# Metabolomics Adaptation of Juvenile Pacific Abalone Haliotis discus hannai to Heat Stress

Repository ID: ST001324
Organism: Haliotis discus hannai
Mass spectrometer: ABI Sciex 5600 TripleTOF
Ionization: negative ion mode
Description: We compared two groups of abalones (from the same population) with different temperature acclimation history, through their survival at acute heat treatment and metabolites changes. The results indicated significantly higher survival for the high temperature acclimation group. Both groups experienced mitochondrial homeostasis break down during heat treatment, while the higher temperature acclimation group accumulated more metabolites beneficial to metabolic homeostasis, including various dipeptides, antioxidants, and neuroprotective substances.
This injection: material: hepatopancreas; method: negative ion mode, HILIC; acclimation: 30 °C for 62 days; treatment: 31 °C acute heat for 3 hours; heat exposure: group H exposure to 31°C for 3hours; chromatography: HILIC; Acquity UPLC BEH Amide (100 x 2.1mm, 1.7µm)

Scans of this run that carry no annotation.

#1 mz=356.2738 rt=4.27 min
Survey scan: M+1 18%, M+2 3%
# mz,RelativeIntensity
130.0862,100

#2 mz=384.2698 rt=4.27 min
# mz,RelativeIntensity
83.0505,7
112.0760,4
127.0412,4
130.0862,100
135.0322,4
240.1307,4

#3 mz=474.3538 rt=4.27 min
# mz,RelativeIntensity
130.0878,100
155.0836,8
223.1470,8
267.2264,11
343.2406,11
384.2447,8

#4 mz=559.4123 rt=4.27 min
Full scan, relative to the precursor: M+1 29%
# mz,RelativeIntensity
59.0139,8
98.0232,7
101.0275,7
130.0878,32
155.0818,7
169.0983,7
172.1067,8
185.0455,7
196.1082,7
204.0811,7
226.1612,7
243.1760,7
249.0513,7
251.1024,7
314.0272,7
324.9332,7
343.2406,7
344.8463,7
352.2816,8
386.2057,7
396.2567,16
428.2885,100
429.2400,7
434.1717,7
436.2972,7
456.2157,7
499.2374,8
515.2423,8

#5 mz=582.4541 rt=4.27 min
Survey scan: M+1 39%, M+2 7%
# mz,RelativeIntensity
130.0862,100
451.3332,19

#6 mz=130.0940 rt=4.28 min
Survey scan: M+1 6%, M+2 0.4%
# mz,RelativeIntensity
45.0006,100
46.9086,29
72.0090,33
82.0622,29
84.0821,29
128.0665,29

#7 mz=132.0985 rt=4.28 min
# mz,RelativeIntensity
41.9989,43
56.9784,43
99.9260,43
130.0862,100

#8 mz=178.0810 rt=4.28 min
# mz,RelativeIntensity
58.0077,5
59.0128,15
60.9928,100

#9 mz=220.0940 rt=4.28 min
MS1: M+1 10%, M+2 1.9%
# mz,RelativeIntensity
42.0016,33
43.0177,29
44.0134,29
47.0126,29
57.0315,29
58.0313,29
59.0149,67
60.0178,29
61.9901,33
71.0475,33
72.0531,29
72.9902,33
75.0077,33
80.9673,29
84.0460,29
88.0411,33
89.0262,33
89.9328,29
90.0435,29
99.0429,67
100.0426,33
103.0061,33
116.0274,29
119.0562,29
128.0093,29
138.0222,29
146.0828,100
148.0819,100

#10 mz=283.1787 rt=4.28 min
# mz,RelativeIntensity
59.0149,7
61.9901,12
130.0894,100
151.0448,5
157.0375,5

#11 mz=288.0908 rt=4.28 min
# mz,RelativeIntensity
61.9923,10
130.0878,100
139.0560,7
226.0407,7
228.2010,7

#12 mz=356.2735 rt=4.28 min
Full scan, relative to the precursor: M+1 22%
# mz,RelativeIntensity
130.0878,100

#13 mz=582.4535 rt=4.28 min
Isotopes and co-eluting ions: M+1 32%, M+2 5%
# mz,RelativeIntensity
130.0878,100
451.3213,17

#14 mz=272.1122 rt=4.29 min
# mz,RelativeIntensity
42.0026,10
44.0143,9
45.0025,9
45.9930,9
59.0139,50
69.0014,9
71.0499,20
72.0078,9
79.9576,9
82.0406,9
88.0451,20
95.0533,9
96.0795,9
99.0499,10
101.0233,9
116.0698,9
122.9938,9
128.0697,10
130.0846,100
132.0878,9
138.0536,9
144.1226,9
146.0795,50
154.0790,9
164.0797,9
168.0966,9
195.0019,9
212.0779,10

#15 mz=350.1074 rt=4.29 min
# mz,RelativeIntensity
42.0017,43
59.0150,50
71.0167,43
74.0288,50
79.9538,43
81.9961,43
83.0531,100
87.0550,43
88.0451,43
122.0263,43
122.9798,43
126.0548,43
128.0379,43
129.0226,50
130.0927,43
131.0883,43
133.0554,43
147.0645,43
168.1221,43
171.0447,43
176.0617,43
180.0917,43
187.0525,50
200.0302,43
216.0440,43
224.0697,43
262.0759,50
290.1013,50

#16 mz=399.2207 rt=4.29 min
# mz,RelativeIntensity
41.9962,29
59.0117,67
71.0191,29
71.9947,29
88.0372,33
89.0250,33
113.0227,33
130.0862,67
135.0338,67
139.0793,33
150.0414,100
155.0784,67
163.0642,33
169.0619,33
186.1119,33
191.0249,67
199.0674,33
218.0710,29
219.0661,33
221.0549,33
227.1387,29
233.1442,33
249.0669,33
254.1470,33
282.0887,100
293.1755,33
339.2171,67
355.1733,67

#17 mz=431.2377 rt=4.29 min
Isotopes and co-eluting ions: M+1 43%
# mz,RelativeIntensity
41.0031,43
59.0161,43
72.9890,43
78.9542,43
99.0080,43
100.0806,43
101.0685,43
103.0447,50
109.0675,43
113.0287,43
124.0371,43
127.0413,43
131.0336,50
166.0658,50
167.0488,50
180.0747,50
181.0642,50
184.0757,50
216.0895,50
255.1134,50
282.0887,100
314.1145,50
333.2184,50
337.1496,50
351.2249,50
369.2623,50
383.1850,50
387.1897,50

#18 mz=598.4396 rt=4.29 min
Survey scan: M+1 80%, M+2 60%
# mz,RelativeIntensity
130.0910,100
143.0449,43
180.0483,43
184.0681,43
192.9527,43
198.0832,43
212.0820,43
242.2063,43
247.0042,43
247.1676,50
249.0447,43
252.1659,43
266.1984,43
282.1477,43
333.2337,43
369.2704,43
376.1205,43
421.0805,43
431.2077,43
441.3136,43
451.3304,43
455.2109,43
467.3196,100
480.9854,43
482.2684,43
482.9383,43
495.1421,43
508.2614,43

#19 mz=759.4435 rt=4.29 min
# mz,RelativeIntensity
112.9869,43
345.1205,43
373.1367,43
406.8251,43
467.3074,43
469.3055,43
598.3160,43
628.4122,43
655.3594,43
729.4260,100

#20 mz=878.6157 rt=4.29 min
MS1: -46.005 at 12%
# mz,RelativeIntensity
176.0897,100
177.8601,5
200.0639,5
292.3244,5
293.1707,27
294.0641,5
364.2350,5
409.1839,5
410.0856,5
410.2535,11
463.2213,5
465.1864,5
527.3224,16
531.1697,5
576.1138,5
581.3031,5
584.0168,5
647.4829,5
649.0358,5
662.9650,5
665.1885,5
702.0794,5
714.9319,5
723.0523,5
727.1392,5
729.3995,5
758.9125,5
774.8251,5

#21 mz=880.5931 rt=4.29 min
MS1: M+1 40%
# mz,RelativeIntensity
60.9939,5
178.0719,100
295.1495,33
412.2284,5
529.3219,7

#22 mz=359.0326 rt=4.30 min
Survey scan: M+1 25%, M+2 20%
# mz,RelativeIntensity
59.0139,31
79.9576,20
130.0878,31
131.0948,10
132.0991,10
138.0206,100
151.9963,10
157.0376,10
173.0169,20
195.0922,10
201.0272,31
215.0537,9
216.9994,51
220.0594,9
226.0746,9
227.0604,9
230.0005,9
230.1135,10
232.1153,9
235.0707,9
238.0773,9
239.0823,9
241.1489,9
244.1545,9
250.1215,9
254.1425,9
282.9958,10
299.0202,10

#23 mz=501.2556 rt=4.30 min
# mz,RelativeIntensity
130.0878,40
153.0654,20
177.1205,20
184.9863,20
200.0322,20
218.0959,20
224.0697,20
279.1578,20
280.0343,20
303.2415,17
316.2151,17
336.9587,20
343.0325,17
343.1652,17
348.1607,17
351.2433,17
355.1574,17
367.1185,17
369.1758,17
370.2540,17
371.2552,17
419.0212,20
429.2315,40
439.3202,20
451.1991,20
465.2531,40
466.1932,100
483.2348,40

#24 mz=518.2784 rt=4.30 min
# mz,RelativeIntensity
61.9901,50
104.0342,43
124.0058,43
125.0675,43
136.0056,43
145.0706,43
154.0476,43
164.0653,43
169.1094,43
171.0134,43
172.0957,43
182.0432,43
192.0713,43
196.0611,43
201.0391,43
218.1021,100
222.0359,43
357.1889,50
363.1336,50
366.1767,50
380.1513,50
396.1757,50
398.0604,50
412.1799,100
456.2099,50
474.2717,100
488.2337,50
501.2900,50

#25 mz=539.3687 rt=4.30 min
# mz,RelativeIntensity
87.0065,50
183.0742,43
186.0755,43
187.0083,43
198.0298,43
201.0272,43
214.1150,43
217.0097,50
218.1062,50
222.9583,43
227.0688,50
261.0327,50
318.1448,50
329.1495,43
342.2625,43
346.2021,43
357.0933,43
358.9174,43
359.1277,43
360.0844,43
362.1621,43
374.9876,100
375.1537,50
380.9079,43
393.2107,43
404.1311,43
449.1953,50
479.2949,50

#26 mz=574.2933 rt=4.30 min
# mz,RelativeIntensity
78.9567,7
171.0043,100

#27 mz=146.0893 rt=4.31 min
# mz,RelativeIntensity
42.0007,100
66.0053,100
71.0510,100

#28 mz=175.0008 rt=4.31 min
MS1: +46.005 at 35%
# mz,RelativeIntensity
44.9987,5
59.0160,100
68.9990,6
71.0143,5
72.9961,5
78.9592,5
83.0531,5
85.0306,5
88.9904,6
92.0117,5
104.9464,5
114.9702,11
116.9906,5
119.0301,5
131.0046,6
132.0264,5
132.9791,5
147.9742,5

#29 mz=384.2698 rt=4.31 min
# mz,RelativeIntensity
61.9890,100
69.0352,43
71.0155,43
71.9899,43
75.0101,100
83.0518,100
85.0358,43
86.0261,43
88.0411,43
91.0531,50
98.0260,50
99.0107,50
119.9441,43
125.0250,43
126.0547,43
127.0365,43
130.0878,100
134.0004,43
163.0193,50
224.1811,43
225.1669,50
240.1307,50
243.1650,43
266.1707,50
267.0702,100
312.2119,50
322.2182,100
340.1882,50

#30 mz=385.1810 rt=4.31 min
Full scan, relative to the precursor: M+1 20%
# mz,RelativeIntensity
59.0139,10
72.0114,5
100.0412,5
101.0275,5
103.0561,8
119.0363,8
142.0448,5
147.0440,9
164.0706,100

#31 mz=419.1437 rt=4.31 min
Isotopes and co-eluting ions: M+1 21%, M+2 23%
# mz,RelativeIntensity
59.0149,12
89.0209,5
100.0384,5
112.0061,5
119.0332,7
127.0333,5
142.0566,5
147.0440,5
154.0457,33
162.0554,5
164.0706,10
181.0055,12
198.0356,100
385.2590,5

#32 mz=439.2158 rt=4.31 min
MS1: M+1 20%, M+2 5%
# mz,RelativeIntensity
88.0411,38
146.0811,16
218.1040,100

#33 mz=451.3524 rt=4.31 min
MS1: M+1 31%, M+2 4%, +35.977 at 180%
# mz,RelativeIntensity
88.0398,17
100.0412,4
124.0073,4
142.0515,8
145.9707,4
146.0794,13
154.0457,4
186.0198,4
217.0096,4
218.1020,100
225.1711,8
230.0132,8
230.1326,13
367.2745,8
433.3141,8

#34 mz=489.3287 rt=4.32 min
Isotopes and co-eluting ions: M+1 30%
# mz,RelativeIntensity
57.9745,43
59.0139,43
61.9879,43
78.9567,43
88.0490,50
100.0412,43
119.0317,43
127.0507,43
135.0305,43
137.9215,43
142.0499,43
154.0388,43
159.0426,43
171.1016,43
193.1107,43
201.1167,43
217.1152,43
218.0999,100
219.1159,43
230.0090,43
248.0985,50
268.1093,50
324.2243,50
325.1485,50
410.1679,50
427.1956,50
445.1269,50
451.3362,100

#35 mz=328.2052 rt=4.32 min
# mz,RelativeIntensity
42.0035,43
59.0095,50
78.9567,43
81.0356,43
82.0661,50
83.0518,100
84.0512,50
88.0398,43
99.0779,43
105.0169,43
113.0750,43
122.0650,43
127.1172,50
128.0442,43
130.0862,100
131.0883,50
136.0317,43
141.9845,43
144.9791,43
149.0446,43
162.1073,43
165.9933,50
183.1483,50
185.0091,43
189.9097,43
197.0934,43
241.1073,50
284.1671,50

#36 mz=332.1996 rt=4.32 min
# mz,RelativeIntensity
40.0183,43
59.0160,43
60.0210,43
61.9868,43
68.9990,43
70.0324,43
80.9723,43
87.0615,100
88.0398,43
97.0600,43
98.0343,43
110.0603,43
113.0346,100
117.0651,43
126.0579,43
127.0333,43
130.0942,43
135.0305,43
141.1001,43
153.0932,43
154.0859,43
154.9978,43
169.1330,50
200.1473,100
226.1548,50
244.1324,50
254.1737,100
272.0793,50

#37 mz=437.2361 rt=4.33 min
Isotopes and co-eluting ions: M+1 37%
# mz,RelativeIntensity
88.0411,20
146.0845,18
218.1020,100

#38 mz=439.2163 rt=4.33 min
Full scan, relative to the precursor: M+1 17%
# mz,RelativeIntensity
88.0398,30
146.0828,14
218.1040,100

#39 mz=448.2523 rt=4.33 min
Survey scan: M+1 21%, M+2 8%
# mz,RelativeIntensity
59.0214,7
61.9912,7
71.0202,6
88.0359,13
89.0315,7
101.0204,6
114.0604,7
116.0728,20
143.0431,13
144.0348,13
146.0794,13
154.0492,7
181.1038,13
200.0281,7
218.1061,100
227.0137,7
227.1428,61
254.1782,7
277.1234,6
284.1244,6
286.1105,6
288.0916,6
298.1774,68
331.1308,7
342.1479,7
347.1204,7
413.1132,7
430.0935,7

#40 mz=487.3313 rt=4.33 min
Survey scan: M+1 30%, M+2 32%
# mz,RelativeIntensity
61.9868,21
74.0227,21
99.0401,21
139.0510,21
141.0066,21
143.0835,21
164.0796,21
165.0369,21
177.0587,21
181.0868,21
182.1189,21
192.9486,21
200.0658,21
210.9945,21
217.0013,21
219.0827,21
227.1344,25
248.0542,21
262.9752,21
277.1163,25
281.1664,21
283.1351,25
284.9375,21
298.1823,25
319.1732,21
448.2247,100
451.3272,25
485.8020,50

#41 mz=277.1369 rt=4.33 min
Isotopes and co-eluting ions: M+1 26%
# mz,RelativeIntensity
43.0205,43
59.0139,50
60.0189,43
61.9923,50
73.0298,43
74.0384,43
78.9230,50
83.0377,43
84.0087,50
92.0293,43
102.0201,43
103.0290,43
115.8534,43
116.0335,50
141.0684,43
146.0845,100
155.1203,43
157.0322,50
160.0616,43
169.1312,50
176.0635,43
187.0466,43
192.0752,43
196.9593,50
206.0271,43
235.9786,50
236.9857,50
248.9626,43

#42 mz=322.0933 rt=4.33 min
# mz,RelativeIntensity
41.9989,29
59.0150,67
61.9879,33
69.0329,29
71.0155,29
72.9950,33
85.0099,29
88.0425,29
96.0464,29
98.0218,33
101.0233,33
129.9452,29
132.9889,29
147.0457,29
148.0802,29
152.9924,29
157.1044,29
158.1259,29
160.0758,29
174.0777,29
176.0560,29
177.1093,29
181.0547,29
188.0397,33
201.1307,29
226.0999,67
260.0618,33
304.0691,100

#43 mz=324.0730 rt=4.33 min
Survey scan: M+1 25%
# mz,RelativeIntensity
59.0139,35
74.0288,10
80.9660,12
82.0623,10
85.0073,10
100.0496,10
102.0613,10
103.0062,100
115.0818,10
117.0134,10
119.9827,12
120.9837,23
124.0151,12
126.1147,10
138.9931,23
144.0315,10
146.0641,12
160.9838,10
162.9924,35
168.1002,10
169.0326,10
178.9525,10
186.9967,23
188.0127,10
206.1199,12
209.0842,12
223.0085,35
297.0865,12

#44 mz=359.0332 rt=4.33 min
# mz,RelativeIntensity
59.0128,44
61.9879,9
79.9588,18
96.0093,8
96.9631,9
98.0594,8
99.0024,18
100.9936,9
108.9999,8
114.0154,8
120.0073,8
130.0894,9
136.0072,8
138.0239,100
140.0238,8
140.1652,8
143.9876,8
150.0568,8
153.0323,9
157.0340,9
173.0095,35
174.9892,9
201.0211,26
217.0055,35
248.0919,9
277.0626,9
299.1927,9
324.1130,9

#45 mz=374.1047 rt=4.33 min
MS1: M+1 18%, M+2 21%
# mz,RelativeIntensity
78.9617,9
152.9941,100

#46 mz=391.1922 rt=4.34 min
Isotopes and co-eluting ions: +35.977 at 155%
# mz,RelativeIntensity
55.0204,50
59.0160,100
60.0875,43
71.0167,43
83.0134,100
85.0345,43
96.9631,43
100.0412,100
115.0411,43
116.0380,43
127.0349,43
130.0894,43
145.0215,43
150.0190,43
152.9958,100
154.0440,43
170.0848,50
170.9105,43
171.0152,43
172.0201,43
173.0963,43
179.0483,50
180.0860,43
181.1020,43
184.9442,43
192.9624,43
218.1020,50
284.1339,50

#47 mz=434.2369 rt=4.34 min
# mz,RelativeIntensity
66.0190,4
70.0313,4
88.0412,4
96.0409,4
100.0384,4
109.0454,4
114.0574,5
123.0686,4
124.0026,4
130.0894,4
140.0288,4
141.1018,4
150.0551,4
152.9976,4
154.0580,4
162.0250,4
166.0676,4
166.9107,4
172.1104,4
173.0058,4
183.0874,4
213.1208,100
216.9993,10
218.1020,10
222.9897,4
230.9969,4
272.9563,4
344.1394,5

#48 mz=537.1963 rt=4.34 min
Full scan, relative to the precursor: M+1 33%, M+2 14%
# mz,RelativeIntensity
59.0171,33
78.9580,29
105.9970,100
146.0828,29
158.0252,33
162.9583,29
169.0673,29
170.0334,29
172.0201,29
180.9318,29
190.0453,29
201.0490,29
205.0681,29
214.0306,29
227.0645,33
231.0438,29
235.0771,29
259.0407,67
261.0621,33
275.1058,67
276.3005,29
277.1281,29
296.0918,29
297.0453,29
302.9306,33
309.1059,33
313.9874,29
477.2264,33

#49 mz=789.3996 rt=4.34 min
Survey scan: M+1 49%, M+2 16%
# mz,RelativeIntensity
179.0276,100
257.0744,86
299.0006,86
313.1115,100
320.0526,86
332.0930,86
334.9058,86
357.1171,100
361.1091,86
376.0087,86
380.9188,86
389.9403,86
395.9938,86
401.1251,86
402.1192,86
416.1924,86
424.1977,86
460.9435,86
475.1963,86
490.2291,86
493.0865,86
496.2746,86
501.1735,86
564.9562,86
565.9821,86
575.3145,86
578.2508,100
587.9423,86

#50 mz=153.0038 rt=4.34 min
# mz,RelativeIntensity
78.9605,100

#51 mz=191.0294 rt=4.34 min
# mz,RelativeIntensity
43.0196,33
44.9996,67
55.0224,67
57.0347,67
59.0139,100
65.9985,29
71.0143,33
72.9902,33
77.0405,29
78.9605,29
85.0267,67
88.0201,29
90.0342,29
95.0149,29
99.0094,33
103.0090,29
105.0486,29
130.0846,29
131.0915,29
148.0187,29
148.9605,29
